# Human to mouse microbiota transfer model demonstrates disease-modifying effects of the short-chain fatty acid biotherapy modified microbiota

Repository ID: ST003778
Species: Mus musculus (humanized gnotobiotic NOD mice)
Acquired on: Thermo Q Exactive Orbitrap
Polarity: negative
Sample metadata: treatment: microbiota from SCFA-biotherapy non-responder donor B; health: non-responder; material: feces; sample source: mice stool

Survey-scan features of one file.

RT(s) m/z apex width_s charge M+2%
533 296.077 2.5e5 12 - -
534 113.024 2.1e6 22 - -
534 121.066 9.5e5 14 - -
534 344.182 5.5e5 23 - -
534 299.150 2.5e5 7 - -
535 157.014 2.3e6 17 - -
535 205.072 2.2e6 35 - -
535 255.098 1.5e6 18 - -
535 283.142 8.2e5 46 - -
535 119.050 7.4e5 15 - -
535 141.056 4.6e5 58 - -
535 305.160 3.8e5 15 - -
535 276.087 3.1e5 25 - -
535 169.069 2.6e5 13 - -
536 183.066 2.1e6 16 - -
536 282.110 7.4e5 61 - -
536 193.017 7.4e5 16 - -
536 211.081 3.5e5 6 - -
536 203.093 2.6e5 40 - -
536 207.066 2.4e5 16 - -
537 318.066 6.6e5 12 - -
537 378.166 6.0e5 22 - -
537 213.124 3.4e5 34 - -
537 381.131 3.3e5 27 - -
538 109.029 5.6e5 22 - -
538 358.113 4.6e5 22 - -
538 298.106 9.7e5 17 - -
538 145.066 8.2e5 13 - -
538 315.121 6.8e5 30 - -
538 637.139 4.1e5 32 - -
538 430.134 3.7e5 17 - -
538 271.102 2.5e5 10 - -
539 346.114 5.2e5 19 - -
539 177.075 4.7e5 15 - -
539 429.102 3.4e5 8 - -
539 398.142 3.2e5 15 - -
539 290.097 3.0e5 11 - -
539 314.088 2.6e5 10 - -
539 580.136 2.4e5 14 - -
540 173.082 1.5e6 34 - -
540 129.019 7.9e5 20 - -
540 455.730 5.8e5 9 - -
540 415.172 4.6e5 18 - -
540 350.109 4.5e5 12 - -
540 415.124 3.8e5 33 - -
540 677.495 3.6e5 13 - -
540 388.171 3.0e5 25 - -
540 242.013 2.8e5 12 - -
540 207.078 2.3e5 13 - -
541 177.027 1.9e6 15 - -
541 147.066 1.8e6 49 - -
541 382.162 1.3e6 26 - -
541 232.119 6.5e5 23 - -
541 230.066 5.9e5 46 - -
541 290.114 5.3e5 13 - -
541 235.073 3.8e5 25 - -
541 254.115 3.1e5 24 - -
541 465.151 3.1e5 21 - -
541 412.186 3.0e5 9 - -
541 171.588 2.8e5 15 - -
541 209.056 2.8e5 9 - -
541 217.035 2.8e5 15 - -
541 204.042 2.5e5 7 - -
541 432.149 2.5e5 18 - -
542 267.124 2.4e6 77 1 -
542 274.141 7.6e5 71 - -
542 232.028 5.0e5 73 - -
542 144.030 4.0e5 19 - -
542 85.029 3.9e5 25 - -
542 387.141 3.5e5 13 - -
542 223.134 3.4e5 53 - -
542 264.018 2.9e5 11 - -
542 250.038 2.7e5 5 - -
543 87.045 1.1e6 13 - -
543 142.051 9.3e5 84 - -
543 229.098 6.6e5 19 - -
543 355.087 5.7e5 10 - -
543 603.252 4.6e5 16 - -
543 230.029 4.2e5 15 - -
543 153.067 3.8e5 36 - -
543 188.580 3.3e5 8 - -
543 141.019 3.3e5 43 - -
543 565.118 3.0e5 11 - -
543 198.023 3.0e5 14 - -
543 178.036 2.8e5 13 - -
543 371.158 2.6e5 9 - -
543 324.139 2.5e5 10 - -
543 122.025 2.5e5 40 - -
544 184.043 8.5e5 17 - -
544 143.071 8.5e5 25 - -
544 329.657 6.2e5 12 - -
544 150.042 4.5e5 17 - -
544 323.097 2.4e5 6 - -
545 177.015 1.7e6 12 - -
545 177.061 1.2e6 18 - -
545 130.051 8.7e5 33 - -
545 381.166 2.8e5 9 - -
545 365.124 2.6e5 14 - -
545 428.178 2.4e5 10 - -
545 434.176 2.4e5 11 - -
